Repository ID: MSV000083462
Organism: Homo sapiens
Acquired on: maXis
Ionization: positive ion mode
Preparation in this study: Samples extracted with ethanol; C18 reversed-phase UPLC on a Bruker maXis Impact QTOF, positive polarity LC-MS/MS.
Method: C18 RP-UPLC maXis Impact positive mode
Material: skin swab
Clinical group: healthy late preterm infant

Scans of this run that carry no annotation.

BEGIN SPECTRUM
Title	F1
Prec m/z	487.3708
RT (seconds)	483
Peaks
485.3523; 1714
487.3720; 10000
END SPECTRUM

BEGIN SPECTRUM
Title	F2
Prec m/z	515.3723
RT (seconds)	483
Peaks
397.2802; 969
398.2784; 432
477.3490; 626
513.3692; 2598
515.3695; 10000
END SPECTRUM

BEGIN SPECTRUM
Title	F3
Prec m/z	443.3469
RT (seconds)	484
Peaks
119.0824; 391
259.0425; 425
315.1003; 435
441.3368; 1653
443.3438; 10000
END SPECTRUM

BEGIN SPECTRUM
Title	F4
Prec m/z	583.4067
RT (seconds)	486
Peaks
89.0625; 478
267.1620; 440
337.1174; 362
580.3831; 478
581.3735; 455
581.4229; 299
583.4058; 10000
END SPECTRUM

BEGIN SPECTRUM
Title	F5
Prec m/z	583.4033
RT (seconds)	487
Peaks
133.0870; 184
267.1661; 299
337.1127; 221
580.3365; 180
580.3989; 254
581.3595; 174
581.3990; 404
583.4047; 10000
END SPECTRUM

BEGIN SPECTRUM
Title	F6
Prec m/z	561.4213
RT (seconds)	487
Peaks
87.0470; 637
117.0908; 551
157.1241; 829
233.1743; 644
325.2057; 673
337.1114; 808
558.3956; 729
559.3934; 10000
END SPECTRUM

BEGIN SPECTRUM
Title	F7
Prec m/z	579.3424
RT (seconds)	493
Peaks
145.0081; 292
152.9977; 641
162.9827; 624
180.9939; 5078
191.0136; 273
199.0041; 880
207.0104; 342
216.9941; 747
219.0095; 944
235.0047; 3679
236.0084; 334
237.0565; 936
244.9896; 2229
263.0005; 10000
264.0045; 980
275.0743; 229
281.0130; 382
291.0692; 435
293.1219; 261
319.0639; 1409
337.0767; 432
347.1313; 227
375.1285; 575
393.1396; 781
449.2037; 643
576.4348; 318
END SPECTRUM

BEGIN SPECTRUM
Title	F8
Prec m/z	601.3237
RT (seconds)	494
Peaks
159.0221; 115
177.0333; 226
179.0716; 1082
180.0741; 90
197.0815; 104
213.0323; 105
215.0484; 122
241.0285; 107
259.0389; 1443
260.0426; 160
277.0450; 81
315.1033; 3801
316.1067; 509
317.1090; 82
369.1148; 140
371.1297; 89
397.1090; 135
399.2012; 77
415.1197; 130
425.1771; 82
427.1956; 122
443.1895; 308
445.2025; 205
471.1855; 833
472.1877; 181
489.1953; 187
499.2533; 1053
500.2562; 217
501.2686; 452
502.2722; 105
527.2499; 1433
528.2542; 442
545.2613; 1655
546.2658; 487
547.2662; 80
601.3238; 10000
END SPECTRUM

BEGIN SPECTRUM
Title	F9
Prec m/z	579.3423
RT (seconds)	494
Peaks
145.0082; 224
152.9981; 569
162.9827; 541
180.9930; 4519
181.9954; 261
188.9996; 207
191.0143; 488
199.0041; 845
216.9943; 823
219.0093; 848
235.0046; 3584
236.0098; 289
237.0557; 692
244.9884; 1847
263.0005; 10000
264.0035; 952
275.0730; 339
281.0116; 435
291.0666; 339
293.1206; 338
319.0648; 1396
320.0652; 217
347.1325; 226
375.1270; 402
393.1406; 623
449.2027; 727
576.4268; 259
END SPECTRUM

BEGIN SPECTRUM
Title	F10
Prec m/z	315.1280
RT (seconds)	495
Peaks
105.0360; 4219
149.0216; 217
149.0624; 10000
150.0642; 1503
151.0679; 211
END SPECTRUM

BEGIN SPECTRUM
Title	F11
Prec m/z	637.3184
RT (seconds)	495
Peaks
147.1199; 717
189.1678; 209
239.0517; 351
295.1163; 231
337.0307; 2362
338.0336; 329
393.0942; 3572
394.0965; 566
469.1265; 600
525.1909; 2996
526.1946; 1047
581.2545; 10000
582.2576; 3416
583.2596; 619
637.3186; 4268
END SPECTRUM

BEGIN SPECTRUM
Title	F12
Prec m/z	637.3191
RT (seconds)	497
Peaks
147.1207; 715
239.0510; 391
295.1139; 236
337.0303; 2920
338.0348; 307
393.0942; 4045
394.0983; 513
469.1252; 569
525.1915; 3137
526.1934; 912
581.2546; 10000
582.2571; 3398
583.2601; 580
637.3179; 3740
END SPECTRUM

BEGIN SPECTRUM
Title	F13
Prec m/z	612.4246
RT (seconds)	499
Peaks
411.3698; 258
608.8862; 377
609.3676; 784
609.4221; 649
609.9135; 379
612.4273; 10000
END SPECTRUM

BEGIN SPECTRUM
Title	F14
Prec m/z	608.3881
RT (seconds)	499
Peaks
323.0927; 920
357.2621; 1129
445.3251; 1129
505.3555; 847
605.3420; 1223
606.3343; 951
606.4089; 1086
608.3849; 10000
END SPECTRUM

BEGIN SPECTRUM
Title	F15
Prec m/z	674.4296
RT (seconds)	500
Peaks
239.0478; 645
337.1114; 5273
365.1427; 10000
366.1404; 873
393.0944; 1532
489.3484; 580
525.1910; 1774
581.2542; 7827
582.2488; 508
582.2853; 495
637.3160; 5879
638.3306; 1141
671.4623; 795
672.4500; 1154
674.4233; 6738
END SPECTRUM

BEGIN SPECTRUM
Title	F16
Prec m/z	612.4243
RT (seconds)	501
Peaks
209.0630; 205
233.1864; 151
608.8891; 358
609.3824; 703
609.9103; 273
610.3848; 195
610.4166; 257
612.4258; 10000
END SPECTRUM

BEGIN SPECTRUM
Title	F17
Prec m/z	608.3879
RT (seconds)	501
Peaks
125.0027; 592
169.0304; 793
323.0896; 462
337.1089; 511
365.1418; 804
367.1264; 571
401.2973; 1359
445.3225; 505
507.2929; 440
577.4027; 549
604.4301; 549
605.3442; 630
605.4102; 587
605.4691; 1087
606.4103; 598
608.3867; 10000
END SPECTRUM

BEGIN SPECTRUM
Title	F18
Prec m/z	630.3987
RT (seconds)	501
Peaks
169.0276; 749
323.0981; 800
337.1075; 616
367.1195; 863
401.2950; 679
445.3249; 660
489.3387; 584
577.4020; 768
594.3478; 520
627.4449; 1085
628.4301; 837
630.3944; 10000
END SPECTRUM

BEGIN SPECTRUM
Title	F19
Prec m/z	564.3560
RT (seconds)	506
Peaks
125.0018; 665
133.0894; 515
169.0298; 839
323.0863; 900
357.2671; 649
367.1198; 1119
401.2940; 817
402.3033; 526
411.1428; 531
445.3204; 945
446.3275; 554
455.1733; 509
515.3574; 503
533.3696; 515
543.2318; 554
559.3839; 531
561.3869; 1013
561.4387; 1700
562.3829; 1785
564.3556; 10000
END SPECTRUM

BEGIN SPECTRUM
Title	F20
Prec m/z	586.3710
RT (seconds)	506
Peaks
115.0767; 326
133.0894; 480
169.0321; 343
284.1368; 364
323.0946; 381
331.1850; 578
357.2777; 334
367.1211; 818
383.2869; 784
401.2940; 463
411.3671; 578
445.3190; 908
446.3321; 368
455.1627; 390
476.0042; 373
489.3445; 810
499.2038; 536
515.3593; 437
533.3828; 407
559.3929; 510
577.4005; 428
583.3874; 1080
584.3961; 2168
584.8362; 351
586.3683; 10000
END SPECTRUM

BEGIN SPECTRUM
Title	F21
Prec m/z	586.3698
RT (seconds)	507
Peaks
117.0934; 410
323.0905; 645
367.1202; 1054
411.1459; 847
427.3105; 460
445.3186; 953
471.3448; 842
489.3577; 1183
533.3860; 547
543.2256; 405
559.3990; 584
577.4044; 1035
578.3988; 382
583.3376; 442
583.4101; 902
583.9033; 483
584.3994; 1703
586.3667; 10000
END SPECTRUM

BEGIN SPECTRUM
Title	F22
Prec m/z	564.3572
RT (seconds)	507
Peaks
105.0349; 474
133.0859; 680
323.0914; 413
337.1114; 413
357.2643; 519
367.1175; 474
368.3625; 534
401.2896; 554
411.1475; 423
427.3137; 529
445.3185; 398
489.3452; 574
490.3523; 408
533.3749; 544
543.2312; 438
551.2990; 589
561.3914; 887
562.3799; 2378
564.3551; 10000
END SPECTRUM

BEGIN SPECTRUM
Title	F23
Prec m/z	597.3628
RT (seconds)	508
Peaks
115.0790; 676
169.0258; 770
594.3471; 789
595.3589; 429
595.4122; 681
597.3568; 10000
END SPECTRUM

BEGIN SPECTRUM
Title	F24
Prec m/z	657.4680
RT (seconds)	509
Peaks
338.1135; 574
339.1175; 330
340.1161; 280
654.4768; 287
655.4652; 452
657.4668; 10000
END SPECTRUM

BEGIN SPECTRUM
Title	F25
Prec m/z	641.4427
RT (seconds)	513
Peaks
133.0883; 186
325.2046; 1410
337.1134; 422
338.1147; 236
389.2605; 181
638.3919; 273
638.8849; 238
639.3691; 158
639.4255; 215
639.4556; 296
641.4449; 10000
END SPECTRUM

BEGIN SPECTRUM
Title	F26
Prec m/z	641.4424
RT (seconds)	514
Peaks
117.0929; 168
175.1327; 157
325.2029; 1270
326.2078; 120
337.1107; 890
338.1152; 136
447.3030; 172
638.3890; 239
639.3809; 173
639.4435; 215
641.4449; 10000
END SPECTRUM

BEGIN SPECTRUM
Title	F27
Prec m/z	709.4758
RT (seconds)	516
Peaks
108.0858; 366
157.1269; 530
323.0851; 476
337.1055; 739
365.1427; 7769
366.1442; 1421
367.1204; 489
401.2962; 1060
445.3193; 1425
481.2676; 374
569.3169; 357
706.4105; 370
707.4249; 1918
707.5024; 1954
707.9285; 974
709.4752; 10000
END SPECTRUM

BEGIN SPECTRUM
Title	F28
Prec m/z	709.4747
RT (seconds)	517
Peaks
117.0943; 488
175.1353; 378
323.0919; 947
337.1108; 794
365.1409; 8389
366.1443; 2047
367.1172; 905
401.2986; 1091
402.2975; 344
445.3182; 942
446.3206; 348
706.4666; 467
707.4239; 2004
707.5057; 1902
707.9227; 786
709.4760; 10000
END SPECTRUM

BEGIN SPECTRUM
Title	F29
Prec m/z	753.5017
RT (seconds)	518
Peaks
337.1070; 324
367.1142; 627
401.2872; 529
411.1424; 355
445.3221; 906
489.3495; 478
751.4576; 655
751.5369; 1016
753.5029; 10000
END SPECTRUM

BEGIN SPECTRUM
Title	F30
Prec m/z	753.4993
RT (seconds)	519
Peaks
323.0905; 686
337.0992; 292
367.1189; 840
383.2879; 365
401.2906; 715
445.3198; 909
446.3315; 258
489.3438; 466
507.2822; 226
525.2953; 232
750.5686; 255
751.4549; 353
751.5270; 1245
751.9499; 397
753.5006; 10000
END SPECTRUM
